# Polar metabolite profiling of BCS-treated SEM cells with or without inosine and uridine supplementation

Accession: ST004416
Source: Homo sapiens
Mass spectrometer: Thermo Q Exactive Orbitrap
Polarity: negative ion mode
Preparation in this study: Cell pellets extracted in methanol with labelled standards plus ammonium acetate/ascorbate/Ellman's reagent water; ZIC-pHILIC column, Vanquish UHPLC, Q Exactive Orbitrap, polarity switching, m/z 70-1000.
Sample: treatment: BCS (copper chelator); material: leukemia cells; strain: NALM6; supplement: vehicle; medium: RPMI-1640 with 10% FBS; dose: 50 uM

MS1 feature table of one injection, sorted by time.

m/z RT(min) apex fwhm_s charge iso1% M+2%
337.981 2.70 1.0e5 12 - - -
446.971 2.72 6.5e5 17 1 24 -
91.022 2.72 5.8e5 12 - - -
153.993 2.72 4.5e5 9 - - -
413.942 2.72 3.3e5 17 - - -
122.008 2.72 2.9e5 23 - - -
253.047 2.72 2.4e5 14 - - -
371.059 2.72 1.9e5 17 - - -
210.024 2.72 1.7e5 15 - - -
127.078 2.72 1.6e5 17 - - -
229.036 2.72 1.5e5 8 - - -
153.032 2.72 1.5e5 13 - - -
122.034 2.72 1.5e5 8 - - -
198.987 2.72 1.4e5 9 - - -
181.992 2.73 3.4e5 25 - - -
399.943 2.73 2.6e5 14 - - -
462.900 2.73 2.2e5 10 - - -
654.304 2.73 1.3e5 8 - - -
199.992 2.73 1.1e5 7 - - -
339.029 2.75 7.5e5 16 - - -
134.049 2.75 4.0e5 13 - - -
368.966 2.75 2.8e5 9 - - -
219.042 2.75 2.8e5 10 - - -
244.046 2.75 1.8e5 10 - - -
197.997 2.75 1.3e5 7 - - -
159.068 2.75 1.2e5 13 - - -
151.995 2.75 1.2e5 7 - - -
209.057 2.77 3.6e5 15 - - -
204.052 2.77 2.6e5 12 - - -
384.963 2.77 2.1e5 7 - - -
139.024 2.77 1.3e5 7 - - -
117.057 2.77 1.2e5 8 - - -
144.031 2.79 8.0e5 12 - - -
161.991 2.79 4.1e5 26 - - -
176.040 2.79 2.3e5 16 - - -
94.995 2.79 2.2e5 14 - - -
327.180 2.79 1.8e5 9 - - -
122.004 2.79 1.6e5 16 - - -
220.019 2.79 1.5e5 18 - - -
165.998 2.79 1.2e5 20 - - -
